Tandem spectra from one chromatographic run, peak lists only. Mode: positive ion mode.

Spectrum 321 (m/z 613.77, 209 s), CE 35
#1 323.7887	1.00

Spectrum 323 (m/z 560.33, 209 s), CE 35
#1 443.4865	1.00

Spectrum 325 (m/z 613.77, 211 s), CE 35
#1 404.6617	1.00
#2 478.8654	0.77

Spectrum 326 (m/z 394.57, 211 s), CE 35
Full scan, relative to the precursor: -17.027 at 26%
#1 218.6367	1.00

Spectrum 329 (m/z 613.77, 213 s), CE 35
#1 442.1995	1.00

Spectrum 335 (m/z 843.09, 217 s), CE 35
#1 287.9914	1.00
#2 459.7228	0.79

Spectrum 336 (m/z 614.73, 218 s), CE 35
#1 227.5144	1.00
#2 560.2823	0.23

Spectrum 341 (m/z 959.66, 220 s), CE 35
#1 471.2914	1.00

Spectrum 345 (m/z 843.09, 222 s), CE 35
#1 438.7635	1.00

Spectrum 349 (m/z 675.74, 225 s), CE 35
#1 353.9332	1.00

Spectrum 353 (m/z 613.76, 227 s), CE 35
#1 547.5070	1.00
#2 328.1915	0.79
#3 327.5363	0.54

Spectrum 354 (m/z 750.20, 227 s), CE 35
#1 245.3470	1.00
#2 736.6141	0.66

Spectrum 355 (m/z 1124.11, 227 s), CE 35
#1 717.9085	1.00
#2 301.8809	0.32

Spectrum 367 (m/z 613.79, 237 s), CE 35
#1 187.6726	1.00
#2 375.8850	0.90
#3 596.1488	0.52

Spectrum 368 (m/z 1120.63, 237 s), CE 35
#1 610.2466	1.00

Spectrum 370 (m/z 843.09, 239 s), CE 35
#1 402.4748	1.00

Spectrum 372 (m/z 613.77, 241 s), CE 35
#1 300.1376	1.00

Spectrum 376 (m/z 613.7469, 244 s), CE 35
#1 444.6853	1.00
#2 550.9695	0.48
#3 332.5617	0.29

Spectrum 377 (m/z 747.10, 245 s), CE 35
#1 336.2137	1.00
#2 404.1138	0.59

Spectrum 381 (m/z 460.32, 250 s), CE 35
#1 239.6598	1.00

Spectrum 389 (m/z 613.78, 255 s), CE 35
#1 605.4698	1.00

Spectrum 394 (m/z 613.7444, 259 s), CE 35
#1 196.7989	1.00
#2 428.2668	0.46

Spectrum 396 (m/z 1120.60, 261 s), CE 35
#1 581.7151	1.00

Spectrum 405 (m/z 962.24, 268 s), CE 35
#1 349.1765	1.00

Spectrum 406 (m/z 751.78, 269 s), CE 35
#1 592.7845	1.00

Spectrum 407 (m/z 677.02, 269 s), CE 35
#1 418.6021	1.00

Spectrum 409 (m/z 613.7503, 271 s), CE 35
#1 552.1752	1.00

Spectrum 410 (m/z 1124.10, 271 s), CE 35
#1 648.9728	1.00
#2 301.6563	0.33

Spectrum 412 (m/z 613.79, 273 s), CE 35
#1 555.0585	1.00

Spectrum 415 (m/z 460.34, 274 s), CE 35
#1 222.0922	1.00

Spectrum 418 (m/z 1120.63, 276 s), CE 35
#1 941.4017	1.00

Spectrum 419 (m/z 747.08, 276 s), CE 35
#1 731.9763	1.00
#2 617.7073	0.20

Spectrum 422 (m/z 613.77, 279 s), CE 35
#1 369.4144	1.00
#2 335.7960	0.86

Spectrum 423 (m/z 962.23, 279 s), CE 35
#1 783.9301	1.00
#2 258.6750	0.54

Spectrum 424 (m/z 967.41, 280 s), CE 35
#1 453.7229	1.00
#2 298.4590	0.98

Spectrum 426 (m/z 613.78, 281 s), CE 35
#1 378.8734	1.00

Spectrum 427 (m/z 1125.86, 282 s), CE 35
#1 348.6547	1.00
#2 419.5968	0.34

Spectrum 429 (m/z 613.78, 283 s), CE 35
#1 572.8090	1.00

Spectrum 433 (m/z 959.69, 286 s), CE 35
#1 439.5460	1.00

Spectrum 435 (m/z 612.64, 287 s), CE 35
#1 391.5001	1.00
#2 334.9767	0.97

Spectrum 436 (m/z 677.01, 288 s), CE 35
#1 312.1186	1.00
#2 178.2422	0.32

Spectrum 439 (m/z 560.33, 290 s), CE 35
#1 341.4337	1.00

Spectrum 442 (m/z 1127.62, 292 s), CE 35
#1 872.4674	1.00

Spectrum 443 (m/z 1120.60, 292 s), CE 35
#1 678.8420	1.00

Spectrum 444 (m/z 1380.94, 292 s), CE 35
#1 1311.3358	1.00
#2 632.9066	0.95
#3 1043.4664	0.81
#4 746.0976	0.75
#5 1030.9547	0.60

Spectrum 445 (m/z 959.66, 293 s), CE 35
#1 559.5352	1.00
#2 742.1668	0.34

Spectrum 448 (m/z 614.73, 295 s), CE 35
#1 409.3016	1.00
#2 283.0769	0.41

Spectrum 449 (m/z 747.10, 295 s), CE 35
#1 420.5283	1.00
#2 489.5799	0.50

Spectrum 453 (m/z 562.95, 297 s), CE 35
#1 398.8741	1.00

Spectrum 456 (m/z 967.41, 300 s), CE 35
#1 714.8704	1.00

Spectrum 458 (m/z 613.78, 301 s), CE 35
#1 426.0417	1.00
#2 475.7348	0.10

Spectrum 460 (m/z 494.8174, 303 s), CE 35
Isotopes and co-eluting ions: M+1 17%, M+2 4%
#1 453.8110	1.00
#2 471.5226	0.11

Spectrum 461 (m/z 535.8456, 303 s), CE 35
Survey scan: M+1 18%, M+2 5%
#1 315.8818	1.00
#2 415.0703	0.73
#3 277.3003	0.56
#4 494.7584	0.51
#5 360.0631	0.40
#6 407.0974	0.38
#7 499.1490	0.33
#8 457.9191	0.28
#9 526.6129	0.27
#10 516.9849	0.22

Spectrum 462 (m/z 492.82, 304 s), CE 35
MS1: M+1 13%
#1 451.8163	1.00
#2 469.4202	0.10

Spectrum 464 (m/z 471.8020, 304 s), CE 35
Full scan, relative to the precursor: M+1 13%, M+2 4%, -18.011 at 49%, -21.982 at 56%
#1 451.1515	1.00
#2 453.9525	0.96
#3 430.8774	0.84
#4 442.0461	0.49
#5 424.8433	0.48
#6 436.8520	0.27
#7 425.7059	0.25
#8 448.7711	0.16
#9 413.3593	0.16
#10 458.2784	0.15

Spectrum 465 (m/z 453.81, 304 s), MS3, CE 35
#1 363.9212	1.00
#2 408.9460	0.24
#3 379.9248	0.03

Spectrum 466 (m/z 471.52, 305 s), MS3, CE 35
#1 443.4893	1.00

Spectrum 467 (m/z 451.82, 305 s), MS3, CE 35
#1 361.9938	1.00
#2 423.8980	0.30
#3 433.8009	0.30
#4 379.7388	0.30
#5 421.8414	0.07

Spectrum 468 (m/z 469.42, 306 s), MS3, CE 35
#1 325.3886	1.00
#2 410.4558	0.64
#3 143.4707	0.63

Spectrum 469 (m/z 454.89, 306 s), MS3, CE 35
#1 337.7703	1.00
#2 400.4921	0.39

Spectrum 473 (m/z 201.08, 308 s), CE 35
#1 182.9531	1.00
#2 154.9942	0.26
#3 159.8703	0.09
#4 185.7982	0.06
#5 165.0254	0.05

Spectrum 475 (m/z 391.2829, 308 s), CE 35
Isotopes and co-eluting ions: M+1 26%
#1 279.9987	1.00
#2 149.9832	0.81
#3 331.1618	0.30
#4 117.9020	0.27
#5 198.9430	0.22
#6 350.7592	0.21
#7 332.0304	0.19

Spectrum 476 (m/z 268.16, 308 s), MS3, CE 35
#1 212.0914	1.00
#2 252.1628	0.04

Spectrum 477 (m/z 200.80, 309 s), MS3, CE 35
#1 155.0169	1.00
#2 185.7218	0.29
#3 59.7855	0.13
#4 182.7467	0.08

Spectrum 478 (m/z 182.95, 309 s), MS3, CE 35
#1 164.9520	1.00
#2 155.0403	0.38
#3 141.0194	0.25
#4 126.5321	0.12
#5 139.0278	0.12
#6 114.8523	0.09
#7 136.9806	0.07
#8 127.2051	0.07
#9 93.0962	0.07
#10 111.1903	0.06

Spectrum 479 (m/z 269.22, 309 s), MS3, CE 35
#1 213.1361	1.00
#2 212.1601	0.27
#3 253.1114	0.09

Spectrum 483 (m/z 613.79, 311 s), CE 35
#1 566.0974	1.00
#2 595.6609	0.67
#3 574.8047	0.51
#4 269.1256	0.30
#5 567.8043	0.30
#6 542.0887	0.24
#7 555.5223	0.21
#8 590.3972	0.14

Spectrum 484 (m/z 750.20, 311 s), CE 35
#1 713.6229	1.00
#2 704.7357	0.75
#3 630.5877	0.50
#4 324.4651	0.35

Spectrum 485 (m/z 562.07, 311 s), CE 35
#1 474.4450	1.00
#2 525.3891	0.78
#3 548.4276	0.55

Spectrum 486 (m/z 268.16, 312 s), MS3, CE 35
#1 212.0453	1.00
#2 252.1483	0.07

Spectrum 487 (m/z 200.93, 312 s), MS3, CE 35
#1 154.9590	1.00
#2 185.7405	0.06

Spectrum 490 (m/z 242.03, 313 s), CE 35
#1 200.8544	1.00
#2 223.9086	0.15
#3 214.0729	0.08
#4 198.8718	0.03
#5 164.0070	0.03

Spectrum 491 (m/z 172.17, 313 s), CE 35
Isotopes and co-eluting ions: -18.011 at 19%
#1 153.8106	1.00
#2 128.8974	0.19
#3 120.9206	0.19
#4 59.9563	0.15
#5 130.0771	0.11
#6 113.0165	0.09
#7 96.9611	0.07

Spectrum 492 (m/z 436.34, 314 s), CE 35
#1 391.1776	1.00
#2 406.3216	0.09
#3 336.7511	0.05
#4 382.2747	0.05
#5 380.8148	0.04

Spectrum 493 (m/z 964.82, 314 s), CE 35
#1 943.3011	1.00
#2 743.7296	0.89
#3 653.3189	0.36

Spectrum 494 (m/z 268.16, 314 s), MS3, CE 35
#1 212.0529	1.00
#2 252.1569	0.06

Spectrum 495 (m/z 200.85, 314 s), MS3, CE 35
#1 183.2530	1.00
#2 154.9486	0.90
#3 162.3861	0.46
#4 185.1648	0.20

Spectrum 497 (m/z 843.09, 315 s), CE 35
#1 779.1804	1.00
#2 747.5223	0.83
#3 410.8235	0.61
#4 728.0979	0.47
#5 782.8291	0.23

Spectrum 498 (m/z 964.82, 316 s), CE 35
#1 510.8262	1.00
#2 926.5795	0.46
#3 728.3347	0.39

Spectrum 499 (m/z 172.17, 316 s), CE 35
#1 131.0058	1.00
#2 154.0871	0.47
#3 127.1613	0.18
#4 112.1338	0.16
#5 151.1545	0.14

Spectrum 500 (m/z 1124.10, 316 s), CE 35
#1 1044.5392	1.00
#2 1049.6554	0.12

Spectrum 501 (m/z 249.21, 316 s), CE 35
#1 172.9764	1.00
#2 114.9094	0.45
#3 230.9922	0.45
#4 203.0461	0.31
#5 206.9559	0.18
#6 212.8327	0.13
#7 174.9332	0.13
#8 237.9110	0.13
#9 207.8068	0.11
#10 221.1188	0.09

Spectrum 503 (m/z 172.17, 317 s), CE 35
#1 130.9449	1.00
#2 154.0706	0.45
#3 150.9677	0.19
#4 125.9714	0.13
#5 141.9834	0.09
#6 144.0015	0.07
#7 111.9721	0.04
#8 89.0393	0.04

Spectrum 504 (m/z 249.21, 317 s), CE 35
#1 172.9196	1.00
#2 114.8591	0.32
#3 230.9432	0.27
#4 203.0651	0.18
#5 220.9136	0.09
#6 192.9402	0.06
#7 207.1758	0.05
#8 116.9380	0.05
#9 189.1762	0.03
#10 204.9867	0.03

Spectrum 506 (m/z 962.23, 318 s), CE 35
#1 462.3741	1.00

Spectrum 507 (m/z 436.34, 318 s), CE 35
#1 391.0686	1.00
#2 260.7632	0.13
#3 419.3693	0.12
#4 130.0111	0.08

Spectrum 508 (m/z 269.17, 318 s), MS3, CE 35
#1 213.1362	1.00
#2 212.1018	0.19
#3 253.1918	0.06
#4 251.9932	0.04

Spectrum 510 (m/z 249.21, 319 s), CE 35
#1 172.8975	1.00
#2 231.0063	0.30
#3 174.9544	0.14
#4 207.1344	0.12
#5 202.9094	0.11
#6 193.1657	0.09
#7 185.1957	0.07
#8 220.9300	0.07
#9 116.8719	0.07
#10 188.9990	0.06

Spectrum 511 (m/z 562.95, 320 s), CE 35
#1 554.3365	1.00

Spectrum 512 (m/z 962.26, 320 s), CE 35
#1 952.3704	1.00
#2 757.2022	0.20
#3 891.0052	0.15

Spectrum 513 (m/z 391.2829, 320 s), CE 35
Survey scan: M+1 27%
#1 149.0344	1.00
#2 150.0944	0.42
#3 167.0592	0.36
#4 280.2165	0.34
#5 279.0103	0.19
#6 350.8971	0.16
#7 261.8823	0.13
#8 349.0195	0.13
#9 168.2041	0.11

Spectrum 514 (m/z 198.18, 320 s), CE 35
#1 180.0748	1.00
#2 81.0112	0.72
#3 111.0327	0.60
#4 96.9157	0.36
#5 114.0076	0.29
#6 92.9870	0.28
#7 153.1175	0.24
#8 157.0613	0.21
#9 99.9711	0.21
#10 127.8866	0.18

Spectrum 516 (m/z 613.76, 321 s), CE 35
#1 444.3146	1.00
#2 484.9153	0.90
#3 567.3821	0.70
#4 586.7519	0.50
#5 524.9053	0.47

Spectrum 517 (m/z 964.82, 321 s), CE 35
#1 638.7300	1.00
#2 367.3860	0.90

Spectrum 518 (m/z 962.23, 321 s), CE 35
#1 463.3149	1.00

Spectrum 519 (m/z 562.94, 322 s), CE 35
#1 544.1585	1.00
#2 377.0721	0.84
#3 521.9208	0.67
#4 363.3170	0.49
#5 514.6081	0.21

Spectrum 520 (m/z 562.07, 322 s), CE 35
#1 501.3193	1.00
#2 323.9099	0.74

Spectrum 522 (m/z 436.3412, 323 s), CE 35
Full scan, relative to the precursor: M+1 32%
#1 391.1742	1.00
#2 417.7575	0.11
#3 161.0202	0.09
#4 307.8358	0.03

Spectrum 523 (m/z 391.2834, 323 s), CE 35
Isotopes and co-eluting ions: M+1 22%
#1 149.0737	1.00
#2 279.9521	0.65
#3 166.9616	0.32
#4 149.9754	0.30
#5 117.0817	0.27
#6 351.0323	0.18
#7 374.2732	0.17
#8 278.8615	0.17
#9 165.8092	0.17
#10 260.1869	0.14

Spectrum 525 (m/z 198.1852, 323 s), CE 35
#1 180.0156	1.00
#2 156.8917	0.51
#3 82.9965	0.48
#4 120.9349	0.31
#5 97.0165	0.28
#6 99.9325	0.25
#7 162.9749	0.25
#8 106.9834	0.25
#9 114.0933	0.22
#10 180.9742	0.20

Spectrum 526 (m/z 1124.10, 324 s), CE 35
#1 863.8877	1.00
#2 1068.6934	0.84
#3 892.0890	0.52
#4 1035.3137	0.22
#5 358.4128	0.16

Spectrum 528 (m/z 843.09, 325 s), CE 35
#1 632.9374	1.00
#2 646.6859	0.99
#3 780.6273	0.73
#4 783.7740	0.63
#5 651.8247	0.38

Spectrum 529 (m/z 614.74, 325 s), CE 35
#1 596.9387	1.00
#2 290.3806	0.95
#3 558.1254	0.24

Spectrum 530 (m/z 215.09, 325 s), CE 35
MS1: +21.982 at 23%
#1 196.9854	1.00
#2 187.0206	0.09
#3 179.0387	0.08
#4 168.9780	0.06

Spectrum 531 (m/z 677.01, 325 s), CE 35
#1 657.9836	1.00
#2 582.4122	0.41
#3 538.8221	0.16

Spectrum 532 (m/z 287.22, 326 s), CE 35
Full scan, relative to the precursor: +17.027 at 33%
#1 269.2311	1.00
#2 245.9801	0.35
#3 251.2903	0.28
#4 174.9876	0.19
#5 225.0630	0.19
#6 217.0591	0.15
#7 226.8971	0.15
#8 222.9402	0.13
#9 240.9292	0.11
#10 197.2136	0.11

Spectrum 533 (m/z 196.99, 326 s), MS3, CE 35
#1 169.0756	1.00
#2 179.3090	0.89
#3 151.2792	0.65
#4 118.8639	0.28
#5 94.8661	0.18
#6 85.0717	0.17
#7 136.8310	0.14

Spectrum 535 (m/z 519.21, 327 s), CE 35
#1 425.0409	1.00
#2 430.6544	0.27
#3 501.5896	0.14
#4 429.3584	0.11

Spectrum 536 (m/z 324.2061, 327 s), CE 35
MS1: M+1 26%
#1 269.2176	1.00
#2 268.2813	0.13
#3 307.1274	0.05
#4 212.2539	0.05
#5 288.8323	0.05
#6 297.2263	0.03

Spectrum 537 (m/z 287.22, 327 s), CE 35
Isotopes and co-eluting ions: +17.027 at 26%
#1 203.1793	1.00
#2 182.9811	0.76
#3 241.1436	0.38
#4 264.0859	0.31
#5 166.9598	0.22
#6 174.9531	0.20

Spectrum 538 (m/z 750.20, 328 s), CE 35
#1 637.2999	1.00
#2 617.5837	0.54
#3 282.5554	0.41
#4 516.5530	0.31

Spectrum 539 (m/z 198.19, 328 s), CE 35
#1 180.0322	1.00
#2 156.8521	0.87
#3 96.8541	0.63
#4 82.9241	0.42
#5 128.0490	0.40
#6 107.0280	0.36
#7 114.0091	0.32
#8 181.0365	0.24
#9 161.8877	0.23
#10 81.0567	0.22

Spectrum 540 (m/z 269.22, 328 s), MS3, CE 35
#1 213.2276	1.00
#2 211.9926	0.28
#3 253.1344	0.09

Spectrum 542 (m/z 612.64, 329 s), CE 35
#1 594.9129	1.00

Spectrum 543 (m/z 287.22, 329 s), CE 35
#1 269.0088	1.00
#2 224.8875	0.52
#3 245.9689	0.43
#4 199.0034	0.42
#5 251.1173	0.37
#6 226.7701	0.36
#7 215.0789	0.29
#8 241.1649	0.25
#9 277.9813	0.22
#10 113.1209	0.20

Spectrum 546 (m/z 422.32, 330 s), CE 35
#1 391.1639	1.00
#2 377.0669	0.28
#3 387.2552	0.13
#4 405.2585	0.10
#5 229.2201	0.04

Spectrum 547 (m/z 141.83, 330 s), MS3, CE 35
#1 97.8904	1.00
#2 113.9077	0.07
#3 85.8108	0.03

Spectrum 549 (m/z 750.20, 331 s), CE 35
#1 740.4753	1.00
#2 541.0361	0.24

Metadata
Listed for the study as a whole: food metagenome, blank sample
Instrument: LTQ-FT (Thermo Fisher Scientific)
Sample: organism: food metagenome; food: Lactic acid bacteria beverages
Title: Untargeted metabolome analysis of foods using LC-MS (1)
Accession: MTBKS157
